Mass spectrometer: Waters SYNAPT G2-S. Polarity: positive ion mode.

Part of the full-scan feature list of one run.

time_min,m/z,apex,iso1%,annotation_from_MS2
2.41,385.110,3.7e3,-,
2.47,302.196,5.3e4,15,
2.47,316.211,8.4e3,-,
2.47,285.130,7.9e3,-,
2.47,223.094,6.1e3,-,
2.47,427.192,5.0e3,-,
2.47,350.086,4.4e3,-,
2.47,425.176,3.8e3,-,
2.53,411.161,1.7e4,-,
2.53,391.099,8.5e3,-,
2.53,367.136,7.4e3,-,
2.53,235.131,3.7e3,-,
2.61,225.110,2.0e5,-,
2.61,369.151,1.1e5,16,
2.61,135.044,3.4e4,-,
2.61,328.211,2.7e4,18,
2.61,146.060,1.3e4,-,
2.61,149.096,8.3e3,-,
2.61,239.089,8.3e3,-,
2.61,443.190,7.3e3,-,
2.61,247.092,6.4e3,-,
2.61,193.121,5.4e3,-,
2.61,107.086,4.1e3,-,
2.66,374.084,6.4e4,18,
2.66,288.084,2.8e4,-,
2.66,334.092,1.1e4,-,
2.66,387.125,4.1e3,-,
2.66,241.104,3.1e3,-,
2.66,373.147,3.1e3,-,
2.74,130.065,2.7e4,-,
2.74,451.192,2.2e4,22,C21H32NaO9+
2.74,199.021,1.4e4,-,
2.74,609.307,1.0e4,28,
2.74,237.073,9.9e3,-,
2.74,177.127,6.4e3,-,
2.74,429.210,6.3e3,-,
2.74,253.179,4.3e3,-,
2.80,316.151,8.4e3,17,
2.88,653.332,1.7e4,32,
2.88,397.109,1.5e4,-,
2.88,191.070,1.1e4,-,
2.88,344.206,1.1e4,-,
2.88,221.078,7.7e3,-,
2.88,167.071,4.1e3,-,
2.88,163.075,3.8e3,-,
2.94,279.131,1.6e5,-,
2.94,305.110,5.2e4,-,
2.94,427.192,1.6e4,-,
2.94,130.050,1.1e4,-,
2.94,338.162,1.0e4,-,
2.94,175.148,8.7e3,-,
2.94,137.060,7.0e3,-,
2.94,307.114,5.2e3,-,
2.94,129.066,5.2e3,-,
2.94,133.101,5.1e3,-,
2.94,227.125,4.5e3,-,
2.94,316.211,4.2e3,-,
2.94,359.130,3.5e3,-,
2.94,335.158,3.4e3,-,
3.00,399.125,7.9e3,18,
3.00,207.100,5.6e3,-,
3.08,330.227,6.4e3,15,
3.08,304.154,5.1e3,-,
3.08,381.115,4.9e3,-,
3.08,209.079,4.5e3,-,
3.08,123.081,4.3e3,-,
3.08,151.075,3.4e3,-,
3.14,360.175,4.6e4,-,
3.14,697.358,4.2e4,-,
3.14,407.129,3.6e3,-,
3.22,272.186,1.7e4,-,
3.22,463.156,1.6e4,-,
3.22,291.131,1.4e4,-,
3.22,269.150,6.2e3,-,
3.22,387.161,4.5e3,-,
3.22,247.133,4.4e3,-,
3.22,449.177,4.2e3,-,
3.22,653.332,3.9e3,-,
3.22,427.156,3.1e3,17,
3.28,267.122,4.5e3,-,
3.28,300.087,3.8e3,-,
3.28,457.233,3.3e3,-,
3.36,385.146,4.3e4,17,
3.36,345.152,1.8e4,13,
3.36,346.222,1.3e4,-,
3.36,473.199,1.1e4,-,
3.36,209.115,7.2e3,-,
3.36,295.094,3.7e3,-,
3.41,269.136,3.6e3,-,
3.41,445.167,2.9e3,-,
3.47,382.188,5.8e4,-,
3.47,332.243,1.0e4,-,
3.47,462.233,9.7e3,23,
3.47,221.079,8.3e3,-,
3.47,181.086,5.3e3,-,
3.47,411.199,4.3e3,-,
3.55,342.227,1.2e4,-,
3.55,302.196,5.8e3,-,
3.55,425.141,4.7e3,-,
3.55,479.245,3.7e3,-,
3.55,130.050,3.4e3,-,
3.55,221.081,2.9e3,-,
3.61,230.073,2.2e5,12,
3.61,171.064,6.2e4,-,
3.61,115.055,2.3e4,-,
3.61,167.073,1.1e4,-,
3.61,359.131,4.3e3,-,
3.61,349.089,4.2e3,-,
3.69,483.146,2.7e4,21,
3.69,267.122,9.8e3,19,
3.75,383.130,6.9e4,16,
3.75,130.065,8.9e3,-,
3.75,207.100,6.7e3,-,
3.75,414.060,3.9e3,-,
3.75,284.185,3.5e3,-,
3.83,404.200,4.9e4,-,
3.83,103.054,1.5e4,-,
3.83,393.209,7.5e3,-,
3.83,523.268,3.3e3,-,
3.89,425.177,9.3e3,-,
3.89,501.256,5.6e3,37,
3.89,425.143,4.8e3,23,
3.89,481.130,4.1e3,29,
3.94,185.115,4.0e3,-,
4.02,230.073,1.5e5,14,
4.02,261.115,1.8e4,-,
4.02,167.073,9.6e3,-,
4.02,311.146,4.1e3,-,
4.08,274.201,1.8e4,-,
4.08,476.188,2.9e3,-,
4.16,509.161,2.4e4,19,
4.16,227.059,1.4e4,-,
4.16,197.081,1.2e4,-,
4.16,328.211,9.1e3,-,
4.16,397.145,5.2e3,-,
4.16,333.130,4.3e3,-,
4.16,139.007,4.2e3,-,
4.16,431.132,3.3e3,-,
4.16,265.104,3.0e3,-,
4.22,523.270,6.8e3,47,
4.22,545.284,3.9e3,60,
4.22,409.146,3.8e3,-,
4.30,369.151,2.1e6,15,C16H26NaO8+
4.30,311.149,1.6e5,-,C16H23O6+
4.30,135.117,4.2e4,-,
4.30,193.120,2.9e4,-,
4.30,107.086,2.6e4,-,
4.30,247.133,1.9e4,-,
4.30,400.080,1.9e4,-,
4.30,391.132,1.6e4,17,
4.30,275.127,1.5e4,-,
4.30,184.056,1.5e4,-,
4.30,231.138,6.8e3,-,
4.30,219.138,5.3e3,-,
4.30,105.070,5.2e3,-,
4.30,118.065,4.7e3,-,
4.30,403.089,4.7e3,-,
4.30,141.018,4.5e3,-,
4.30,172.976,4.0e3,-,
4.30,163.112,4.0e3,-,
4.30,223.132,4.0e3,-,
4.30,199.021,3.7e3,-,
4.30,147.117,3.3e3,-,
4.30,145.102,3.2e3,-,
4.30,285.184,3.0e3,-,
4.30,159.117,3.0e3,-,
4.30,171.080,2.9e3,-,
4.36,293.146,4.8e5,-,
4.36,271.165,1.9e5,-,
4.36,130.050,3.7e4,-,
4.36,254.138,2.6e4,-,
4.36,125.096,2.1e4,-,
4.36,147.076,1.9e4,-,
4.36,129.066,1.8e4,-,
4.36,315.129,1.0e4,-,
4.36,295.151,6.7e3,-,
4.36,253.154,5.7e3,-,
4.36,431.121,5.1e3,19,
4.36,445.145,4.6e3,-,
4.36,265.122,4.1e3,-,
4.36,370.080,3.7e3,-,
4.36,273.170,3.4e3,-,
4.42,429.172,7.0e4,-,C18H30NaO10+
4.42,286.200,1.0e4,-,
4.42,223.073,7.1e3,26,
4.42,253.141,4.5e3,-,
4.42,149.132,3.7e3,-,
4.42,451.153,3.5e3,-,
4.50,230.073,1.9e4,-,
4.50,232.070,6.3e3,-,
4.55,193.062,2.5e4,-,
4.55,385.120,1.4e4,-,
4.55,328.211,7.2e3,-,
4.63,379.098,4.2e3,-,
4.69,330.227,1.9e4,20,
4.69,567.295,4.9e3,51,
4.77,448.226,3.6e4,-,
4.77,545.283,1.3e4,49,
4.77,190.933,4.8e3,-,
4.77,534.292,3.1e3,45,
4.83,369.151,3.4e4,16,
4.83,193.119,3.0e3,-,
4.96,303.085,1.2e4,-,
4.96,385.146,3.3e3,-,
5.02,286.201,1.1e6,-,
5.02,227.127,3.3e4,-,
5.02,267.120,2.4e4,-,
5.02,449.176,6.2e3,-,
5.02,249.110,4.3e3,-,
5.02,308.182,4.2e3,18,
5.16,330.227,1.1e4,-,
5.16,226.144,1.1e4,-,
5.16,195.912,4.6e3,-,
5.16,113.964,4.0e3,-,
5.16,268.910,3.8e3,-,
5.24,407.164,4.5e3,-,
5.35,463.156,3.8e4,-,C21H28NaO10+
5.35,567.296,1.4e4,50,
5.35,470.239,1.2e4,-,
5.35,151.075,1.1e4,-,
5.35,328.211,3.9e3,-,
5.35,556.305,2.9e3,31,
5.43,497.140,1.6e4,27,
5.43,281.117,6.5e3,-,
5.43,299.127,4.3e3,-,
5.43,473.230,3.7e3,-,
5.49,170.060,1.3e5,-,
5.49,115.054,5.9e3,-,
5.49,137.988,5.1e3,-,
5.57,286.201,2.3e4,17,
5.70,310.201,1.5e5,-,
5.70,589.308,5.0e4,53,
5.70,578.318,9.2e3,57,
5.70,567.326,5.3e3,61,
5.70,586.831,5.2e3,62,
5.70,597.296,4.2e3,-,
5.76,125.096,2.9e3,-,
5.82,278.175,9.2e4,-,
5.82,611.321,6.4e4,60,
5.82,369.151,1.5e4,-,
5.82,600.329,1.3e4,63,
5.82,298.200,1.0e4,19,
5.82,589.339,8.5e3,59,
5.82,608.843,7.9e3,60,
5.82,619.308,5.8e3,47,
5.82,276.162,3.9e3,-,
5.82,645.314,3.7e3,-,
5.82,608.312,3.4e3,-,
5.90,633.335,9.6e4,56,
5.90,285.184,2.2e4,-,
5.90,622.343,2.1e4,-,
5.90,330.226,1.9e4,-,
5.90,313.216,1.3e4,-,
5.90,332.229,7.3e3,-,
5.90,341.120,6.1e3,-,
5.90,450.174,5.9e3,-,
5.90,199.148,3.7e3,-,
5.90,295.205,3.6e3,-,
5.90,497.234,3.3e3,-,
5.90,289.219,3.1e3,-,
5.90,489.245,2.9e3,-,
5.96,655.348,1.2e5,64,
5.96,644.357,2.4e4,-,
5.96,411.161,1.2e4,-,
5.96,469.202,7.3e3,-,
6.04,253.143,8.7e4,-,
6.04,314.222,7.9e4,-,
6.04,308.185,2.8e4,-,
6.04,275.125,2.6e4,-,
6.04,677.862,2.6e4,-,
6.04,435.198,2.0e4,-,
6.04,455.223,2.0e4,-,
6.04,459.237,1.5e4,-,
6.04,151.112,6.5e3,-,
6.04,201.163,5.2e3,-,
6.04,411.198,3.8e3,-,
6.04,499.213,3.2e3,-,
6.10,310.201,1.2e6,16,C17H28NO4+
6.10,251.127,3.0e4,13,
6.10,455.187,1.2e4,19,
6.10,273.109,1.1e4,-,
6.10,501.229,9.7e3,-,
6.10,481.261,6.9e3,-,
6.10,157.049,5.0e3,-,
6.10,131.086,3.4e3,-,
6.18,475.245,6.4e4,-,
6.18,464.189,5.2e4,-,
6.18,449.176,1.2e4,-,
6.18,203.070,3.9e3,-,
6.18,145.065,3.5e3,-,
6.24,365.119,1.7e4,-,
6.24,205.158,5.1e3,-,
6.24,149.096,5.0e3,-,
6.24,301.216,4.9e3,-,
6.24,351.141,4.8e3,-,
6.24,479.185,4.0e3,-,
6.24,318.209,3.9e3,-,
6.24,409.145,3.5e3,-,
6.24,189.090,3.0e3,-,
6.30,411.161,4.0e4,18,
6.30,235.131,1.0e4,-,
6.30,121.101,6.0e3,-,
6.30,217.032,5.2e3,-,
6.30,269.189,4.7e3,-,
6.30,195.138,4.1e3,-,
6.30,281.172,4.0e3,-,
6.30,297.167,3.4e3,-,
6.30,553.259,3.4e3,-,
6.30,549.264,3.3e3,-,
6.30,133.101,3.3e3,-,
6.38,300.217,2.6e5,-,
6.38,274.143,7.6e4,-,
6.38,296.125,4.3e4,-,
6.38,241.143,1.5e4,-,
6.38,253.195,5.6e3,-,
6.38,505.238,5.2e3,-,
6.44,336.216,1.5e5,-,
6.44,367.135,3.2e4,16,
6.44,476.190,1.9e4,-,
6.44,201.055,1.8e4,-,
6.44,267.122,1.6e4,-,
6.44,353.156,1.2e4,17,
6.44,199.021,7.8e3,-,
6.44,204.087,5.8e3,-,
6.44,389.118,3.9e3,25,
6.44,191.106,3.5e3,-,
6.44,327.143,3.4e3,-,
6.52,356.242,5.2e4,-,
6.52,413.177,3.7e4,19,
6.52,435.198,2.3e4,-,
6.52,265.141,1.0e4,-,
6.52,287.200,9.3e3,-,
6.52,201.164,8.4e3,-,
6.52,503.223,8.1e3,-,
6.52,453.208,5.7e3,25,
6.52,414.298,4.6e3,-,
6.52,237.185,4.1e3,-,
6.52,437.177,3.5e3,-,
6.52,161.133,3.0e3,-,
6.58,529.260,1.2e4,27,
6.58,439.193,1.0e4,24,
6.58,273.109,7.2e3,-,
6.58,465.246,5.8e3,-,
6.58,355.136,5.6e3,-,
6.58,275.163,3.7e3,-,
6.58,535.248,3.1e3,-,
6.66,451.193,1.6e4,-,
6.66,344.243,5.2e3,-,
6.66,556.307,3.4e3,-,
6.72,314.232,4.9e5,16,
6.72,255.159,1.9e4,-,
6.72,295.151,1.7e4,-,
6.72,355.263,9.8e3,24,
6.72,277.141,6.7e3,-,
6.72,138.055,5.4e3,-,
6.72,219.174,5.3e3,-,
6.72,204.087,5.2e3,-,
6.78,358.259,3.6e4,20,
6.78,391.135,7.4e3,-,
6.78,589.297,6.0e3,-,
6.78,213.146,4.6e3,-,
6.78,533.269,3.2e3,-,
6.86,591.312,1.4e4,-,
6.86,237.149,1.1e4,-,
6.86,413.265,3.7e3,-,
6.86,607.306,3.2e3,-,
6.92,535.286,1.3e4,-,
6.92,257.226,7.2e3,-,
7.00,467.151,1.1e5,-,
7.00,328.248,4.4e4,19,
7.00,441.208,2.9e4,20,
7.00,414.299,1.8e4,28,C26H40NO3+
7.00,553.291,1.7e4,-,
7.00,415.193,1.7e4,-,
7.00,251.127,1.1e4,-,
7.00,369.151,1.0e4,-,
7.00,485.234,8.9e3,23,
7.00,454.291,7.9e3,-,
7.00,261.110,5.5e3,17,
7.00,340.248,5.0e3,-,
7.00,511.250,4.5e3,-,
7.00,265.178,3.4e3,-,
7.06,255.211,3.4e4,-,
7.06,431.242,3.4e4,-,
7.06,489.245,1.7e4,-,
7.06,437.214,1.2e4,21,
7.06,479.224,3.5e3,-,
7.06,145.102,3.3e3,-,
7.06,384.274,3.0e3,-,
7.14,380.115,1.5e4,-,
7.14,609.361,7.0e3,-,
7.14,631.342,6.5e3,38,
7.14,322.141,6.0e3,-,
7.20,555.307,8.7e4,-,
7.26,448.304,1.2e5,-,C26H42NO5+
7.26,342.263,1.4e4,24,
7.26,430.294,8.6e3,-,
7.26,357.278,5.1e3,-,
7.34,513.266,1.2e4,-,
7.34,279.232,3.7e3,-,
